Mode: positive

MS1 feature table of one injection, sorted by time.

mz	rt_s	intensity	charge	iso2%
236.999	94	4.2e3	-	-
185.115	94	5.9e3	-	-
159.968	95	9.2e3	-	-
218.974	95	4.5e3	-	-
272.933	96	4.8e3	-	-
236.999	97	4.3e3	-	-
298.041	97	8.7e3	-	-
218.977	98	4.5e3	-	-
272.936	99	4.8e3	-	-
290.944	100	8.9e3	-	-
255.942	100	7.4e3	-	-
173.078	101	3.7e4	1	-
255.945	101	7.6e3	-	-
145.001	102	4.4e3	-	-
231.907	103	5.0e3	-	-
257.975	103	7.1e3	-	-
160.987	104	1.6e4	-	-
273.955	104	1.3e4	-	-
118.122	104	9.5e3	1	-
220.023	104	7.5e3	-	-
187.055	104	6.0e3	-	-
162.007	104	4.9e3	-	-
79.018	104	7.7e3	-	-
203.034	105	9.9e3	-	-
128.019	105	2.2e4	-	-
218.977	106	4.2e3	-	-
134.117	107	1.3e4	1	-
293.073	107	9.3e3	1	-
275.073	107	5.2e3	-	-
272.933	108	5.3e3	-	-
126.991	108	4.2e3	-	-
273.951	110	1.1e4	-	-
209.093	110	3.2e4	1	-
146.060	110	3.2e4	-	-
136.074	110	1.4e4	-	-
174.054	110	1.1e4	-	-
118.065	110	1.0e4	-	-
94.065	110	7.4e3	-	-
120.044	110	4.8e3	-	-
167.012	111	9.8e3	-	-
255.942	111	8.0e3	-	-
668.035	112	7.7e3	-	-
346.033	112	2.8e4	2	-
630.081	112	2.3e4	1	-
355.039	112	2.1e4	2	-
542.068	112	1.9e4	1	-
327.060	112	1.8e4	-	-
653.108	112	1.4e4	1	-
668.027	112	8.9e3	-	-
338.048	112	7.5e3	2	-
388.012	112	6.5e3	-	-
397.014	112	5.7e3	2	-
691.061	112	4.4e3	-	-
112.050	113	2.3e4	-	-
574.129	113	5.3e3	-	-
306.543	113	4.3e3	-	-
152.056	113	3.5e4	-	-
354.030	113	2.1e4	2	-
669.104	113	1.8e4	1	-
369.033	113	1.2e4	-	-
285.083	113	9.1e3	-	-
335.058	113	7.5e3	2	-
556.003	113	6.6e3	1	-
518.055	113	5.7e3	-	-
387.043	113	4.8e3	-	-
232.016	113	4.3e3	-	-
479.580	113	1.8e4	2	-
323.038	113	8.8e3	-	-
517.526	113	4.4e3	-	-
310.175	114	1.3e4	1	-
498.553	114	1.1e4	2	-
236.995	114	8.7e3	-	-
263.071	114	6.5e3	-	-
333.991	114	1.1e4	-	-
234.062	114	8.1e3	-	-
263.068	114	6.7e3	-	-
654.098	114	4.5e3	1	-
487.042	114	4.3e3	-	-
120.336	114	5.0e4	-	-
369.110	114	3.7e4	1	-
149.060	114	3.5e4	1	-
102.046	114	2.6e4	-	-
91.054	114	2.2e4	1	-
119.071	114	1.9e4	-	-
267.029	114	1.6e4	1	-
131.049	114	1.6e4	1	-
93.069	114	1.3e4	1	-
77.038	114	1.3e4	1	-
204.035	114	1.2e4	-	-
188.068	114	1.1e4	-	-
301.999	114	1.1e4	-	-
572.137	114	1.0e4	-	-
453.064	114	7.5e3	-	-
391.093	114	6.9e3	-	-
117.057	114	5.6e3	-	-
210.051	114	4.9e3	-	-
534.191	114	4.8e3	1	-
204.032	115	1.1e4	1	-
247.128	115	8.9e3	-	-
550.115	115	1.3e4	1	-
439.597	115	9.9e3	-	-
294.537	115	7.2e3	-	-
491.584	115	6.5e3	-	-
458.572	115	5.8e3	-	-
589.138	115	1.7e4	1	-
279.092	115	8.6e3	-	-
306.050	116	2.5e4	2	-
112.050	116	2.2e4	-	-
573.144	116	2.1e4	1	6
462.102	116	1.7e4	1	-
315.053	116	6.7e3	2	-
314.046	116	6.5e3	-	-
476.035	116	6.2e3	-	-
367.149	116	1.9e4	1	-
249.033	116	4.5e3	-	-
336.070	116	3.5e4	1	8
617.203	116	1.5e4	1	-
459.064	116	5.8e3	-	-
401.215	117	1.0e4	1	-
448.087	117	4.3e3	-	-
240.102	118	1.5e4	-	-
263.596	118	2.6e4	2	-
136.062	118	1.8e4	-	-
342.165	118	1.0e4	-	-
574.127	118	2.7e4	1	-
306.542	118	1.3e4	2	-
315.547	118	5.0e3	-	-
218.974	118	4.3e3	-	-
305.084	119	1.2e4	1	-
590.122	119	7.5e3	1	-
282.119	119	1.3e4	-	-
328.695	119	6.1e3	2	-
368.975	119	4.7e3	-	-
479.066	119	4.7e3	-	-
460.093	119	5.3e3	-	-
452.097	119	5.1e3	2	-
129.979	120	4.3e3	-	-
364.873	120	1.6e4	3	-
558.105	121	5.8e3	3	-
669.523	121	5.6e3	-	-
154.990	121	5.4e3	-	-
79.018	121	5.1e3	-	-
557.941	121	4.9e3	3	-
88.953	121	3.1e4	-	-
198.940	121	1.9e4	-	-
188.919	121	1.4e4	-	-
318.879	121	1.2e4	-	-
77.039	121	1.1e4	-	-
100.111	121	1.1e4	-	-
280.098	121	8.7e3	-	-
88.024	121	5.3e3	-	-
273.951	121	9.4e3	-	-
236.070	121	9.3e3	-	-
257.979	121	6.2e3	-	-
239.966	121	5.5e3	-	-
203.033	121	4.9e3	-	-
255.945	122	1.1e4	-	-
273.955	122	1.0e4	-	-
427.224	122	8.5e3	-	-
326.148	122	4.2e3	-	-
348.104	122	5.6e3	-	-
472.240	123	3.0e4	1	-
255.598	123	6.9e3	-	-
231.907	123	5.0e3	-	-
273.058	123	7.7e3	-	-
165.046	123	7.0e3	-	-
137.045	123	5.7e3	-	-
202.013	123	4.9e3	-	-
311.122	124	8.8e3	1	-
255.942	124	1.0e4	-	-
218.974	124	4.8e3	-	-
295.131	124	7.4e3	-	-
295.126	125	6.3e3	-	-
236.073	125	7.9e3	-	-
275.019	126	6.1e3	-	-
172.309	126	2.5e4	-	-
396.993	126	5.3e3	2	-
397.244	126	5.1e3	-	-
320.856	126	4.7e3	3	-
279.089	127	8.3e3	-	-
299.090	127	4.9e3	-	-
220.117	127	4.5e4	-	-
242.097	127	1.3e4	-	-
195.122	127	6.7e3	-	-
129.536	127	5.8e3	-	-
138.541	127	5.7e3	-	-
150.050	127	5.6e3	-	-
233.077	127	4.9e3	-	-
334.111	128	8.0e3	-	-
180.088	128	4.5e3	-	-
384.115	128	4.0e4	1	-
252.071	128	7.1e3	-	-
247.128	129	1.8e4	1	-
257.979	130	6.2e3	-	-
239.969	130	5.6e3	-	-
431.535	130	1.1e4	3	-
236.070	130	7.4e3	-	-
118.122	131	6.9e3	-	-
128.019	131	1.4e4	-	-
207.109	132	1.8e4	1	-
231.907	132	5.8e3	-	-
139.018	132	9.9e3	-	-
218.151	132	8.1e3	-	-
389.237	132	5.0e3	-	-
218.974	132	4.7e3	-	-
273.955	132	9.7e3	-	-
334.158	133	5.3e3	1	-
297.169	133	1.2e4	2	-
228.100	133	1.0e4	-	-
517.266	134	4.9e3	1	-
365.213	134	3.5e4	2	-
257.975	134	5.9e3	-	-
232.927	134	5.8e3	-	-
517.260	134	4.9e3	1	-
384.184	134	4.5e3	2	-
302.195	134	3.0e4	1	-
70.012	134	5.8e3	-	-
202.013	134	5.2e3	-	-
504.276	134	4.9e3	-	-
391.229	136	1.8e4	3	-
185.023	136	8.2e3	-	-
229.152	136	5.7e3	-	-
296.136	136	5.8e3	-	-
270.191	136	4.6e3	-	-
169.044	136	4.6e3	-	-
273.955	137	8.5e3	-	-
181.071	137	7.4e3	-	-
658.352	137	4.7e3	-	-
239.149	138	8.7e3	-	-
340.686	138	4.6e3	2	-
136.061	138	7.3e3	-	-
257.975	138	6.4e3	1	-
298.097	138	2.0e4	1	-
230.141	138	5.4e3	-	-
592.510	138	7.4e3	-	-
592.710	139	6.3e3	-	-
592.311	139	5.2e3	-	-
447.988	139	7.8e3	2	-
448.241	139	7.3e3	-	-
615.325	139	6.3e3	-	-
596.984	139	4.8e3	3	-
346.221	140	1.3e4	1	-
615.128	140	7.5e3	-	-
276.181	140	7.3e3	-	-
229.152	140	7.2e3	-	-
614.925	140	4.3e3	-	-
485.359	140	4.4e4	1	5
243.184	140	3.3e4	-	-
160.077	140	5.6e3	-	-
170.059	140	3.7e4	1	-
159.091	140	2.6e4	-	-
188.318	140	2.4e4	-	-
117.057	140	2.2e4	-	-
132.081	140	2.1e4	1	-
115.054	140	1.8e4	-	-
289.049	140	1.7e4	-	-
130.064	140	1.4e4	1	-
227.081	140	1.3e4	-	-
142.065	140	1.2e4	-	-
586.301	140	1.0e4	2	-
145.083	140	9.1e3	-	-
586.546	140	7.9e3	-	-
622.327	140	7.5e3	-	-
373.000	140	6.3e3	-	-
622.073	140	6.2e3	-	-
586.050	140	6.1e3	-	-
498.067	140	5.0e3	-	-
302.078	140	4.4e3	-	-
447.129	140	4.3e3	-	-
341.011	140	4.2e3	-	-
654.340	141	5.4e3	-	-
590.062	141	4.8e3	2	-
654.091	141	4.6e3	2	-
708.360	142	2.0e4	2	-
566.892	142	1.6e4	-	-
708.111	142	1.3e4	2	-
567.091	142	1.2e4	-	-
566.692	142	1.2e4	-	-
567.294	142	8.0e3	-	-
574.479	142	7.0e3	-	-
590.319	142	6.4e3	-	-
231.907	142	4.9e3	-	-
574.282	142	4.9e3	-	-
717.844	142	4.8e3	-	-
718.094	142	4.7e3	-	-
708.105	142	1.2e4	2	-
574.681	142	6.3e3	-	-
386.629	142	9.2e3	2	-
441.330	143	9.3e3	1	-
221.169	143	8.4e3	-	-
532.784	143	5.8e3	2	-
475.506	143	5.6e3	-	-
281.113	143	5.2e3	-	-
682.044	143	4.3e3	-	-
718.375	143	4.3e3	-	-
532.778	143	6.1e3	2	-
532.532	143	5.8e3	2	-
561.540	144	7.0e3	-	-
561.288	144	6.7e3	2	-
437.261	144	3.3e4	2	-
564.792	144	5.6e3	-	-
507.519	144	4.3e3	-	-
618.815	144	1.5e4	-	-
618.563	144	1.1e4	2	-
459.246	144	5.6e3	2	-
448.257	144	5.3e3	-	-
500.762	144	5.2e3	-	-
412.558	144	5.1e3	2	-
276.181	144	4.7e3	-	-
619.321	144	4.6e3	-	-
590.304	145	4.5e3	-	-
261.143	145	3.3e4	-	-
676.338	145	1.0e4	2	-
442.560	145	8.6e3	3	-
676.086	145	6.4e3	2	-
384.771	145	4.7e3	2	-
390.188	145	4.4e3	-	-
283.175	146	1.8e4	1	-
231.907	147	5.8e3	-	-
155.154	147	8.9e3	-	-
218.974	147	4.7e3	-	-
316.212	147	1.7e4	1	-
255.942	148	1.2e4	-	-
434.876	148	5.2e3	3	-
301.120	149	6.1e3	-	-
236.070	149	5.1e3	-	-
384.773	149	1.5e4	2	-
424.896	149	6.6e3	3	-
118.122	149	6.4e3	-	-
760.881	150	1.0e4	2	-
779.855	150	4.7e3	2	-
520.241	150	1.6e4	3	-
176.554	151	4.9e3	-	-
88.952	151	2.1e4	-	-
198.940	151	1.8e4	-	-
318.878	151	1.2e4	-	-
188.919	151	1.1e4	-	-
88.021	151	1.1e4	-	-
100.111	151	9.3e3	-	-
120.079	151	7.9e3	-	-
229.143	151	4.8e3	-	-
585.375	151	8.9e3	-	-
239.966	151	7.4e3	-	-
255.945	152	1.5e4	-	-
523.234	152	1.2e4	3	-
392.677	152	1.1e4	2	-
765.370	152	1.0e4	2	-
392.928	152	9.0e3	-	-
295.128	152	1.3e4	-	-
396.876	153	7.8e3	3	-
820.897	153	7.4e3	2	-
560.255	153	8.4e3	3	-
130.158	153	5.5e3	-	-
147.035	153	4.3e3	-	-
327.200	153	2.6e4	1	-
344.227	153	1.6e4	-	-
126.990	153	4.9e3	-	-
365.155	153	4.5e3	-	-
600.316	153	4.4e3	-	-
600.112	154	4.3e3	-	-
653.323	154	1.4e4	1	-
273.951	154	6.9e3	-	-
346.140	154	7.7e3	2	-
547.761	154	7.4e3	2	-
272.933	155	8.2e3	-	-
358.197	155	6.5e3	-	-
239.966	155	6.3e3	-	-
298.040	155	5.5e3	-	-
526.291	155	5.4e3	-	-
236.999	155	5.2e3	-	-
472.288	155	4.4e3	2	-
719.070	156	5.9e3	-	-
838.582	156	5.1e3	3	-
629.318	156	4.6e3	-	-
218.974	156	4.3e3	-	-
583.278	156	4.2e3	-	-
792.073	156	2.0e4	3	-
246.167	156	1.0e4	-	-
718.928	156	6.5e3	-	-
719.214	156	5.5e3	-	-
828.753	156	4.3e4	-	-
993.304	156	3.4e4	1	-
679.068	156	3.0e4	-	-
993.907	156	2.9e4	-	-
834.747	156	2.6e4	-	-
715.503	156	2.5e4	-	-
770.737	156	2.2e4	-	-
678.928	156	2.2e4	-	-
660.918	156	2.1e4	-	-
679.355	156	2.0e4	-	-
660.631	156	1.9e4	-	-
791.910	156	1.8e4	3	-
770.568	156	1.7e4	3	-
771.071	156	1.5e4	-	-
661.061	156	1.5e4	-	-
993.109	156	1.1e4	-	-
694.930	156	1.1e4	-	-
578.306	156	1.1e4	-	-
594.435	156	1.0e4	-	-
578.176	156	9.2e3	2	-
